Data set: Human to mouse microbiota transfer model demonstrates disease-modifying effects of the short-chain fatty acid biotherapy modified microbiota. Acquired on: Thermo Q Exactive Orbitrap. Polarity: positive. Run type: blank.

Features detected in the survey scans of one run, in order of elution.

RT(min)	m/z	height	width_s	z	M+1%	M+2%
4.07	280.1763	1.3e5	8	-	-	-
4.08	209.1541	4.0e5	54	-	-	-
4.08	103.9557	2.2e5	23	-	-	-
4.08	289.2287	1.8e5	9	-	-	-
4.08	166.0502	1.6e5	29	-	-	-
4.08	239.1629	1.5e5	19	-	-	-
4.10	686.2021	2.2e5	15	-	-	-
4.10	195.1023	2.1e5	65	-	-	-
4.11	267.1723	2.2e5	34	-	-	-
4.11	334.3319	1.8e5	7	-	-	-
4.11	163.1479	1.7e5	16	-	-	-
4.11	320.0919	1.3e5	6	-	-	-
4.13	354.2431	2.6e5	18	-	-	-
4.13	210.1855	2.5e5	32	-	-	-
4.13	244.1551	1.3e5	6	-	-	-
4.14	278.2120	2.1e5	34	-	-	-
4.14	347.3158	1.9e5	30	-	-	-
4.14	199.1334	1.8e5	39	-	-	-
4.14	245.1754	1.8e5	6	-	-	-
4.14	245.2223	1.7e5	7	-	-	-
4.14	180.1752	1.7e5	14	-	-	-
4.16	266.1733	2.9e5	14	-	-	-
4.16	339.3456	2.0e5	24	-	-	-
4.16	309.2828	1.9e5	28	-	-	-
4.16	256.2640	1.8e5	39	-	-	-
4.16	222.1491	1.8e5	11	-	-	-
4.16	277.7313	1.7e5	16	-	-	-
4.16	89.0710	1.7e5	9	-	-	-
4.16	207.2388	1.3e5	9	-	-	-
4.16	271.2218	1.2e5	12	-	-	-
4.16	211.1082	1.2e5	10	-	-	-
4.16	520.3340	1.1e5	7	-	-	-
4.17	123.1170	3.1e5	65	-	-	-
4.17	791.5635	1.4e5	5	-	-	-
4.17	113.0711	1.4e5	13	-	-	-
4.17	180.1025	1.4e5	15	-	-	-
4.19	198.1858	4.2e5	23	-	-	-
4.19	334.2861	1.9e5	30	-	-	-
4.19	382.2958	1.5e5	11	-	-	-
4.19	360.1814	1.4e5	11	-	-	-
4.19	184.1336	1.2e5	14	-	-	-
4.19	293.2883	1.1e5	9	-	-	-
4.21	331.7561	3.2e5	41	-	-	-
4.21	295.2384	2.4e5	41	-	-	-
4.21	177.1278	2.2e5	66	-	-	-
4.21	304.2128	2.0e5	25	-	-	-
4.21	272.2347	1.5e5	5	-	-	-
4.22	234.1857	1.6e5	21	-	-	-
4.22	331.3211	1.5e5	24	-	-	-
4.22	215.1648	1.5e5	35	-	-	-
4.22	159.0584	1.4e5	10	-	-	-
4.22	187.1337	1.3e5	15	-	-	-
4.22	441.3699	1.2e5	8	-	-	-
4.24	164.1075	1.1e5	8	-	-	-
4.25	304.2942	2.1e5	12	-	-	-
4.25	246.1343	1.1e5	6	-	-	-
4.27	227.2122	3.4e5	21	-	-	-
4.27	280.1765	1.4e5	6	-	-	-
4.27	251.1648	1.3e5	6	-	-	-
4.27	117.0548	1.2e5	17	-	-	-
4.27	255.1956	9.7e4	8	-	-	-
4.28	432.2806	2.3e5	15	-	-	-
4.28	326.2176	1.8e5	10	-	-	-
4.28	320.2435	1.7e5	18	-	-	-
4.28	392.2881	1.7e5	74	-	-	-
4.28	499.4057	1.4e5	6	-	-	-
4.28	154.1232	9.3e4	6	-	-	-
4.30	203.1073	1.7e5	21	-	-	-
4.30	380.8763	1.6e5	11	-	-	-
4.30	253.9240	1.5e5	11	-	-	-
4.30	223.1081	1.4e5	6	-	-	-
4.30	308.2438	1.3e5	9	-	-	-
4.30	262.1441	1.2e5	10	-	-	-
4.30	127.0868	1.1e5	5	-	-	-
4.31	159.0724	1.4e5	21	-	-	-
4.31	85.0642	1.3e5	30	-	-	-
4.31	172.0970	1.2e5	11	-	-	-
4.31	357.2829	1.1e5	16	-	-	-
4.31	114.0664	8.3e4	8	-	-	-
4.33	131.1069	2.6e5	33	-	-	-
4.33	145.1339	2.4e5	21	-	-	-
4.33	322.2386	1.7e5	10	-	-	-
4.33	336.3104	1.1e5	11	-	-	-
4.34	211.1335	2.0e5	69	-	-	-
4.34	318.2280	1.9e5	6	-	-	-
4.34	227.2001	1.9e5	23	-	-	-
4.34	269.1591	1.5e5	9	-	-	-
4.34	307.3045	1.5e5	18	-	-	-
4.34	399.3947	1.5e5	16	-	-	-
4.34	227.1283	1.3e5	11	-	-	-
4.34	310.2385	1.1e5	7	-	-	-
4.34	124.0396	8.5e4	7	-	-	-
4.36	128.1072	1.6e5	11	-	-	-
4.36	679.5723	1.6e5	20	-	-	-
4.36	223.1698	1.6e5	16	-	-	-
4.36	202.1808	1.5e5	9	-	-	-
4.36	212.9364	1.5e5	6	-	-	-
4.36	210.1493	1.4e5	8	-	-	-
4.36	289.2277	1.1e5	12	-	-	-
4.36	235.9133	1.1e5	6	-	-	-
